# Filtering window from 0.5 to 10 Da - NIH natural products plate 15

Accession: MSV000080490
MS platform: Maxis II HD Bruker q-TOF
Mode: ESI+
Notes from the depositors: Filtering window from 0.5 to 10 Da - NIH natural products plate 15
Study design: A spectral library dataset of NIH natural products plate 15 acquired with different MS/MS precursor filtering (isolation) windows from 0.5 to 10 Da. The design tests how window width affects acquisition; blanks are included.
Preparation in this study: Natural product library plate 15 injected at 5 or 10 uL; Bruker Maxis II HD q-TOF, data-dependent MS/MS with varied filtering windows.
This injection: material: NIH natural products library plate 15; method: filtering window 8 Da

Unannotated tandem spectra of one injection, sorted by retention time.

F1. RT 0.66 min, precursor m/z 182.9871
Major [above 20% of base peak]: 123.9933; 144.9909
Moderate [5-20%]: 105.9817; 114.9874; 143.9914; 145.9878; 153.9948
Minor [below 5%]: 124.9912; 154.9943; 168.9632

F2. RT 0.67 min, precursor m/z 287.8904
Major [above 20% of base peak]: 79.0214; 150.9528; 152.0581; 186.9282; 191.9557; 196.9586; 200.9573; 208.9606; 209.9623; 210.9668; 212.9354; 213.9185; 227.9754; 230.9582; 231.9263; 252.9649; 269.9716
Moderate [5-20%]: 170.9183

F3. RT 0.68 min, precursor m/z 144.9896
Major [above 20% of base peak]: 114.9872; 116.0063; 123.9925; 134.9206
Moderate [5-20%]: 79.0229; 105.9810; 106.9996; 115.9827; 116.9105; 117.0029; 122.9938; 124.9909; 125.0110; 132.9985
Minor [below 5%]: 62.0191; 70.9583; 113.9882; 136.9167

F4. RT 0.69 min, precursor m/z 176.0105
Major [above 20% of base peak]: 101.0041; 107.0004; 116.0063; 125.0112; 137.0026; 146.0085
Moderate [5-20%]: 97.9956; 117.0042; 138.0006; 140.0116; 147.0064
Minor [below 5%]: 93.0374; 95.0339; 126.0099; 148.0043

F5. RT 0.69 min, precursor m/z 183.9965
Major [above 20% of base peak]: 123.9925; 144.9893; 145.9870
Moderate [5-20%]: 105.9813; 114.9869; 123.0137; 124.9914; 143.9911; 153.0158; 153.9944; 154.9940; 168.9630
Minor [below 5%]: 79.0225; 148.9928; 150.9520

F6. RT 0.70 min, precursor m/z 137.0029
Major [above 20% of base peak]: 79.0226; 95.0104; 109.0113; 110.0097; 116.0059; 118.0165; 119.0150; 125.0104
Moderate [5-20%]: 63.9996; 97.9965; 100.0055; 101.0036; 106.9994; 107.9973; 108.0184; 117.0035; 120.0013; 130.0089

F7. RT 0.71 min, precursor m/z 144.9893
Major [above 20% of base peak]: 114.9870; 116.0056; 123.9922; 134.9206
Moderate [5-20%]: 62.0200; 78.0144; 79.0225; 105.9808; 115.9833; 116.9095; 122.9932; 124.9902; 125.0125
Minor [below 5%]: 95.0091; 97.9958; 106.9993; 135.9264; 144.9894

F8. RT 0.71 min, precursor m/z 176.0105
Major [above 20% of base peak]: 101.0039; 107.0005; 116.0061; 125.0115; 137.0026; 146.0081
Moderate [5-20%]: 97.9949; 117.0037; 138.0004; 140.0110; 147.0063
Minor [below 5%]: 93.0373; 126.0093; 148.0046

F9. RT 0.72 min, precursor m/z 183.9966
Major [above 20% of base peak]: 123.9925; 144.9894
Moderate [5-20%]: 114.9866; 143.9911; 145.9871; 153.0162; 153.9940; 154.9939; 168.9631
Minor [below 5%]: 102.9994; 105.9814; 123.0134; 124.9905; 148.9933; 150.9525; 176.9701

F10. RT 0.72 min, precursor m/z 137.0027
Major [above 20% of base peak]: 79.0209; 109.0115; 110.0097; 116.0056; 118.0164; 119.0162; 125.0117
Moderate [5-20%]: 86.0046; 95.0091; 97.0075; 97.9958; 100.0046; 101.0080; 107.0015; 107.9981; 117.0046; 129.0097; 132.0004

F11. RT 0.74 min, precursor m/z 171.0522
Major [above 20% of base peak]: 93.0379; 116.0058; 138.0191; 146.0077
Moderate [5-20%]: 79.0223; 95.0337; 107.0003; 108.0170; 125.0116; 137.0024; 139.0197; 144.9886
Minor [below 5%]: 94.0399; 123.9930; 134.9565

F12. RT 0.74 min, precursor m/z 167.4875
Major [above 20% of base peak]: 93.0374; 123.9919; 138.0188; 144.9888
Moderate [5-20%]: 79.0218; 108.0168; 109.0150; 114.9877; 134.9217; 134.9569; 139.0172; 145.9883; 150.9517
Minor [below 5%]: 94.0398; 124.9912; 129.0139; 131.0087; 153.9978

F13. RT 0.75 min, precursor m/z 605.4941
Major [above 20% of base peak]: 152.9485; 170.9591; 545.4846; 566.4857; 566.9877; 575.4918; 575.9880
Moderate [5-20%]: 144.9876; 154.9475; 527.4797; 545.9890; 546.4876; 565.4858; 567.4860; 574.4872; 576.4883; 586.9967
Minor [below 5%]: 171.9597

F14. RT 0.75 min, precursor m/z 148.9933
Major [above 20% of base peak]: 114.9866; 116.0059; 123.0091; 123.9921
Moderate [5-20%]: 79.0212; 101.0134; 105.9803; 107.0006; 110.0195; 124.9904; 125.0111; 132.0151; 134.9207; 144.9884; 146.0076
Minor [below 5%]: 117.0030; 141.0161

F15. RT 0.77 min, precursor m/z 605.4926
Major [above 20% of base peak]: 152.9479; 170.9585; 545.4896
Moderate [5-20%]: 150.9523; 153.9493; 154.9467; 527.4781; 545.9906
Minor [below 5%]: 137.9236; 144.9878; 168.9630; 171.9603; 172.9542; 546.4913; 566.4870

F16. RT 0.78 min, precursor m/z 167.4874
Major [above 20% of base peak]: 93.0376; 114.9859; 123.9926; 138.0190; 144.9886
Moderate [5-20%]: 78.0133; 79.0218; 108.0178; 124.9900; 134.9194; 134.9575; 139.0161; 145.9869; 150.9511; 153.9959
Minor [below 5%]: 122.9937; 129.0158; 149.9440

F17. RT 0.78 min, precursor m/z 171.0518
Major [above 20% of base peak]: 93.0378; 116.0057; 125.0113; 137.0025; 138.0184; 146.0084
Moderate [5-20%]: 79.0216; 94.0402; 95.0332; 107.0007; 108.0170; 123.9903; 129.0122; 134.9564; 139.0181; 144.9877; 150.9511
Minor [below 5%]: 145.9845

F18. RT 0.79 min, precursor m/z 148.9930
Major [above 20% of base peak]: 114.9866; 116.0059; 123.0082; 123.9925
Moderate [5-20%]: 79.0228; 105.9823; 107.0011; 110.0199; 124.9924; 125.0118; 132.0150; 134.9209; 144.9877; 145.9857; 146.0074
Minor [below 5%]: 101.0150; 118.0152; 141.0181

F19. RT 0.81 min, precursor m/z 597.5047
Major [above 20% of base peak]: 136.9761; 154.9858; 170.9612; 519.4949; 519.9901; 528.4956
Moderate [5-20%]: 79.0211; 95.0144; 150.9574; 150.9643; 152.9471; 172.9968; 337.1049; 424.4881; 463.4879; 520.4843; 529.0023; 540.0131

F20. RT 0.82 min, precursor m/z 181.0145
Major [above 20% of base peak]: 101.0040; 123.9923; 144.9892
Moderate [5-20%]: 114.9865; 116.0062; 117.0037; 140.0112; 143.9909; 145.9865; 147.0066; 153.9935; 154.9938; 168.9629
Minor [below 5%]: 79.0224; 102.9994; 105.9810; 124.9909; 148.0048

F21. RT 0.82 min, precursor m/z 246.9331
Major [above 20% of base peak]: 166.9966; 168.9187; 168.9913; 170.9160; 185.0084; 186.9292; 187.0035; 188.9262; 246.9345
Moderate [5-20%]: 79.0228; 166.0894; 166.9247; 167.9528; 184.9299; 185.9661; 243.0882; 244.9871; 245.0995

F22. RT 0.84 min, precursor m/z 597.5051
Major [above 20% of base peak]: 136.9748; 480.4839; 519.4897; 528.4973
Moderate [5-20%]: 95.0121; 138.9687; 150.9666; 152.9489; 154.9861; 170.9594; 172.9979; 337.1043; 442.4979; 480.9863; 519.9870; 520.4887; 520.5182; 528.9931

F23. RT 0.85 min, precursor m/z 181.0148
Major [above 20% of base peak]: 101.0038; 123.9922; 144.9890
Moderate [5-20%]: 114.9868; 116.0059; 117.0036; 140.0108; 143.9908; 145.9867; 147.0057; 153.9939; 154.9943; 168.9623
Minor [below 5%]: 102.9996; 105.9812; 118.0030; 124.9904; 146.0074

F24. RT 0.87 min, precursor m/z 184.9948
Major [above 20% of base peak]: 123.9924; 144.9890
Moderate [5-20%]: 114.9868; 124.9906; 143.9907; 145.9870; 148.9932; 153.9942; 154.9942; 168.9624; 176.9712
Minor [below 5%]: 105.9812; 150.9522; 155.9914

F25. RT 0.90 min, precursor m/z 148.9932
Major [above 20% of base peak]: 79.0226; 114.9880; 116.0056; 123.0095; 123.9923; 132.0145; 133.0652; 144.9884
Moderate [5-20%]: 101.0132; 105.0702; 110.0195; 117.0022; 118.0185; 124.9896; 125.0104; 134.9215; 137.0027; 146.0080

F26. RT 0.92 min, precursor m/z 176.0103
Major [above 20% of base peak]: 101.0036; 107.0004; 116.0060; 125.0110; 137.0026; 146.0083
Moderate [5-20%]: 97.9954; 117.0044; 138.0003; 140.0113; 147.0056
Minor [below 5%]: 107.9975; 126.0099; 148.0056

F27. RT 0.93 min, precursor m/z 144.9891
Major [above 20% of base peak]: 116.0061; 123.9924; 125.0120; 134.9205
Moderate [5-20%]: 79.0218; 95.0089; 105.9833; 107.0004; 114.9871; 115.9823; 117.0068; 122.9922; 124.9913
Minor [below 5%]: 86.0063; 101.0040; 116.9104; 143.0347

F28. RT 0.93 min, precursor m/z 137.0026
Major [above 20% of base peak]: 79.0218; 109.0109; 116.0057; 118.0173; 125.0108
Moderate [5-20%]: 97.9938; 107.0014; 110.0120; 117.0036; 126.0095; 131.9991; 133.0648; 134.0627
Minor [below 5%]: 100.0067; 105.0734; 108.0151; 123.9932; 129.0097

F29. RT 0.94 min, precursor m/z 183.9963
Major [above 20% of base peak]: 123.9924; 144.9890
Moderate [5-20%]: 101.0037; 102.9995; 114.9864; 124.9909; 143.9917; 145.9869; 148.9930; 153.9942; 154.9943; 168.9620; 176.9718
Minor [below 5%]: 79.0224; 105.9818; 150.9521; 155.9912

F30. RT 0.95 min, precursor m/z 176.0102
Major [above 20% of base peak]: 101.0037; 107.0006; 116.0061; 125.0115; 146.0082
Moderate [5-20%]: 97.9954; 117.0039; 137.0026; 140.0118; 147.0057
Minor [below 5%]: 95.0094; 107.9978; 118.0014; 126.0103
